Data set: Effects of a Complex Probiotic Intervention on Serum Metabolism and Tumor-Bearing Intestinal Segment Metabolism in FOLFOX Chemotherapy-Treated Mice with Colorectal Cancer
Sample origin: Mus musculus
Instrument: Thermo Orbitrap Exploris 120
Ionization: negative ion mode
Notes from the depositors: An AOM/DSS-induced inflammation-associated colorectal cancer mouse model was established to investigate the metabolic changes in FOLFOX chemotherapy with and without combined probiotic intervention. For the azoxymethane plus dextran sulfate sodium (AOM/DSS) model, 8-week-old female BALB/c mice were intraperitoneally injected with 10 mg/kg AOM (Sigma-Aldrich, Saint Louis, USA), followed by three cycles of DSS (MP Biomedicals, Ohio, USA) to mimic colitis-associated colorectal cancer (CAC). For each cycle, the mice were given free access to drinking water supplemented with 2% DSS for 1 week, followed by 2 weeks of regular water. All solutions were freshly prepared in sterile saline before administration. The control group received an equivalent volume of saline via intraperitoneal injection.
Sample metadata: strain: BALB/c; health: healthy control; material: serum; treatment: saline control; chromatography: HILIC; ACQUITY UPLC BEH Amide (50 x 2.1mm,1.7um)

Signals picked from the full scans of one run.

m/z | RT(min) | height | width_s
588.258 | 2.03 | 3.3e5 | 2
133.031 | 2.03 | 3.1e5 | 4
598.370 | 2.03 | 3.1e5 | 4
615.277 | 2.03 | 3.1e5 | 5
631.251 | 2.03 | 2.8e5 | 5
604.232 | 2.03 | 2.8e5 | 5
596.391 | 2.03 | 2.7e5 | 3
590.254 | 2.03 | 2.4e5 | 4
131.034 | 2.03 | 1.8e5 | 4
254.219 | 2.03 | 9.9e4 | 18
929.559 | 2.04 | 1.5e6 | 3
516.320 | 2.04 | 1.1e6 | 3
561.253 | 2.04 | 9.5e5 | 3
617.271 | 2.04 | 8.7e5 | 4
543.339 | 2.04 | 8.6e5 | 3
249.077 | 2.04 | 8.4e5 | 2
588.289 | 2.04 | 8.2e5 | 3
534.235 | 2.04 | 7.6e5 | 3
275.056 | 2.04 | 7.1e5 | 3
577.227 | 2.04 | 6.1e5 | 3
905.562 | 2.04 | 5.8e5 | 4
502.267 | 2.04 | 5.2e5 | 3
329.168 | 2.04 | 5.2e5 | 3
217.051 | 2.04 | 4.7e5 | 4
267.071 | 2.04 | 3.0e5 | 5
247.062 | 2.04 | 3.0e5 | 3
289.035 | 2.04 | 1.6e5 | 5
261.045 | 2.04 | 1.1e5 | 7
236.007 | 2.04 | 1.1e5 | 5
612.385 | 2.05 | 1.7e6 | 5
115.020 | 2.05 | 1.4e6 | 3
474.260 | 2.05 | 8.9e5 | 4
537.254 | 2.05 | 8.0e5 | 3
510.234 | 2.05 | 6.5e5 | 3
89.014 | 2.05 | 6.5e5 | 4
553.228 | 2.05 | 6.2e5 | 3
526.208 | 2.05 | 5.2e5 | 3
943.507 | 2.05 | 1.9e5 | 4
215.041 | 2.05 | 1.8e5 | 3
846.581 | 2.05 | 1.6e5 | 5
269.978 | 2.05 | 1.6e5 | 5
72.993 | 2.05 | 1.4e5 | 5
371.044 | 2.05 | 1.2e5 | 5
283.253 | 2.05 | 1.2e5 | 5
87.008 | 2.07 | 1.8e6 | 5
89.018 | 2.07 | 9.8e5 | 3
89.031 | 2.07 | 9.1e5 | 3
270.974 | 2.07 | 8.9e5 | 5
89.002 | 2.07 | 8.7e5 | 4
89.030 | 2.07 | 7.9e5 | 3
89.016 | 2.07 | 7.8e5 | 4
610.369 | 2.07 | 7.6e5 | 4
179.055 | 2.07 | 7.0e5 | 3
71.013 | 2.07 | 6.4e5 | 5
291.056 | 2.07 | 6.1e5 | 4
450.260 | 2.07 | 6.0e5 | 3
632.354 | 2.07 | 5.0e5 | 4
288.984 | 2.07 | 4.4e5 | 6
925.514 | 2.07 | 4.0e5 | 3
464.313 | 2.07 | 3.2e5 | 3
923.502 | 2.07 | 2.9e5 | 4
162.956 | 2.07 | 2.2e5 | 5
925.745 | 2.07 | 1.9e5 | 5
605.318 | 2.07 | 1.1e5 | 5
791.589 | 2.07 | 1.0e5 | 5
190.051 | 2.08 | 1.4e6 | 7
293.032 | 2.08 | 1.0e6 | 3
89.046 | 2.08 | 8.5e5 | 4
901.540 | 2.08 | 7.6e5 | 5
146.982 | 2.08 | 4.7e5 | 6
195.810 | 2.08 | 4.5e5 | 6
189.055 | 2.08 | 4.0e5 | 5
448.178 | 2.08 | 4.0e5 | 3
305.141 | 2.08 | 3.2e5 | 4
199.804 | 2.08 | 2.9e5 | 5
252.978 | 2.08 | 2.6e5 | 4
447.182 | 2.08 | 2.6e5 | 3
162.939 | 2.08 | 1.9e5 | 15
92.927 | 2.08 | 1.9e5 | 3
192.997 | 2.08 | 1.6e5 | 7
313.050 | 2.08 | 1.5e5 | 4
279.997 | 2.08 | 1.5e5 | 5
970.523 | 2.08 | 1.2e5 | 5
593.271 | 2.08 | 1.0e5 | 4
438.297 | 2.09 | 1.4e6 | 3
197.807 | 2.09 | 6.3e5 | 5
277.023 | 2.09 | 5.1e5 | 7
174.001 | 2.09 | 4.3e5 | 6
397.071 | 2.09 | 3.9e5 | 4
114.024 | 2.09 | 3.7e5 | 9
145.050 | 2.09 | 2.8e5 | 4
396.075 | 2.09 | 2.8e5 | 3
542.344 | 2.09 | 2.4e5 | 3
121.943 | 2.09 | 1.6e5 | 8
642.295 | 2.09 | 1.6e5 | 5
94.925 | 2.09 | 1.3e5 | 4
144.066 | 2.10 | 1.5e6 | 3
171.026 | 2.10 | 7.0e5 | 10
377.195 | 2.10 | 6.2e5 | 2
119.946 | 2.10 | 3.6e5 | 9
600.349 | 2.10 | 2.3e5 | 2
512.334 | 2.10 | 1.8e5 | 3
148.979 | 2.10 | 1.7e5 | 6
74.024 | 2.10 | 1.3e5 | 2
135.920 | 2.10 | 1.2e5 | 3
330.202 | 2.11 | 9.9e5 | 3
417.117 | 2.11 | 5.4e5 | 2
295.190 | 2.11 | 3.1e5 | 5
648.349 | 2.11 | 3.0e5 | 3
88.040 | 2.11 | 1.4e5 | 11
323.184 | 2.11 | 1.2e5 | 3
761.579 | 2.11 | 1.2e5 | 8
225.925 | 2.11 | 1.2e5 | 15
122.024 | 2.11 | 7.3e4 | 7
618.339 | 2.12 | 5.1e5 | 3
497.309 | 2.12 | 1.7e5 | 3
187.062 | 2.12 | 1.3e5 | 4
683.098 | 2.12 | 1.1e5 | 24
272.018 | 2.12 | 6.2e4 | 3
295.128 | 2.13 | 1.0e6 | 3
407.278 | 2.13 | 7.0e5 | 4
92.034 | 2.13 | 6.9e5 | 6
273.169 | 2.13 | 4.9e5 | 6
467.299 | 2.13 | 4.4e5 | 4
530.277 | 2.13 | 3.7e5 | 3
285.206 | 2.13 | 3.3e5 | 5
269.247 | 2.13 | 2.5e5 | 19
817.576 | 2.13 | 8.4e4 | 10
205.159 | 2.13 | 7.7e4 | 8
94.980 | 2.13 | 7.5e4 | 8
246.980 | 2.13 | 6.9e4 | 23
177.039 | 2.13 | 6.8e4 | 11
171.055 | 2.13 | 5.9e4 | 12
604.286 | 2.13 | 5.5e4 | 11
172.029 | 2.13 | 5.4e4 | 7
249.077 | 2.14 | 9.8e5 | 4
628.380 | 2.14 | 7.7e5 | 3
248.081 | 2.14 | 2.3e5 | 4
142.050 | 2.14 | 1.3e5 | 5
576.323 | 2.14 | 1.3e5 | 3
227.128 | 2.14 | 7.9e4 | 4
871.687 | 2.14 | 5.4e4 | 8
195.932 | 2.14 | 4.4e4 | 6
319.226 | 2.14 | 4.1e4 | 16
151.060 | 2.16 | 4.6e5 | 6
601.345 | 2.16 | 3.4e5 | 4
574.326 | 2.16 | 3.4e5 | 3
222.076 | 2.16 | 3.3e5 | 3
619.455 | 2.16 | 2.6e5 | 9
281.174 | 2.16 | 1.7e5 | 3
389.289 | 2.16 | 1.5e5 | 73
97.040 | 2.16 | 8.4e4 | 6
413.289 | 2.16 | 8.1e4 | 7
146.024 | 2.16 | 6.4e4 | 18
241.092 | 2.16 | 6.2e4 | 3
259.062 | 2.16 | 4.9e4 | 10
762.581 | 2.16 | 4.4e4 | 8
228.204 | 2.16 | 3.5e4 | 4
314.981 | 2.16 | 2.9e4 | 7
141.016 | 2.17 | 1.6e6 | 9
155.009 | 2.17 | 8.7e5 | 4
239.986 | 2.17 | 3.8e5 | 4
216.980 | 2.17 | 3.3e5 | 3
516.271 | 2.17 | 2.4e5 | 3
131.071 | 2.17 | 1.7e5 | 3
269.053 | 2.17 | 1.0e5 | 4
186.087 | 2.17 | 9.3e4 | 7
186.056 | 2.17 | 8.8e4 | 8
171.102 | 2.17 | 8.3e4 | 41
569.362 | 2.17 | 7.8e4 | 3
218.005 | 2.17 | 6.4e4 | 8
132.034 | 2.17 | 5.3e4 | 6
138.019 | 2.17 | 4.7e4 | 14
818.586 | 2.17 | 4.7e4 | 11
203.022 | 2.17 | 4.6e4 | 5
220.178 | 2.17 | 4.5e4 | 34
293.211 | 2.17 | 4.5e4 | 9
221.799 | 2.17 | 4.1e4 | 5
263.200 | 2.17 | 3.8e4 | 6
156.066 | 2.17 | 3.1e4 | 11
111.019 | 2.18 | 5.2e5 | 4
156.990 | 2.18 | 4.5e5 | 8
296.072 | 2.18 | 2.6e5 | 4
594.339 | 2.18 | 1.9e5 | 6
508.071 | 2.18 | 1.2e5 | 4
136.891 | 2.18 | 1.0e5 | 8
844.603 | 2.18 | 9.6e4 | 11
566.344 | 2.18 | 7.4e4 | 4
118.992 | 2.18 | 6.7e4 | 13
199.169 | 2.18 | 6.5e4 | 40
215.013 | 2.18 | 4.7e4 | 12
182.988 | 2.18 | 4.6e4 | 33
143.107 | 2.18 | 4.5e4 | 8
239.058 | 2.18 | 3.5e4 | 9
188.035 | 2.18 | 2.5e4 | 4
283.190 | 2.19 | 1.3e6 | 5
445.076 | 2.19 | 3.3e5 | 4
215.053 | 2.19 | 3.3e5 | 3
185.042 | 2.19 | 3.1e5 | 3
607.346 | 2.19 | 2.8e5 | 2
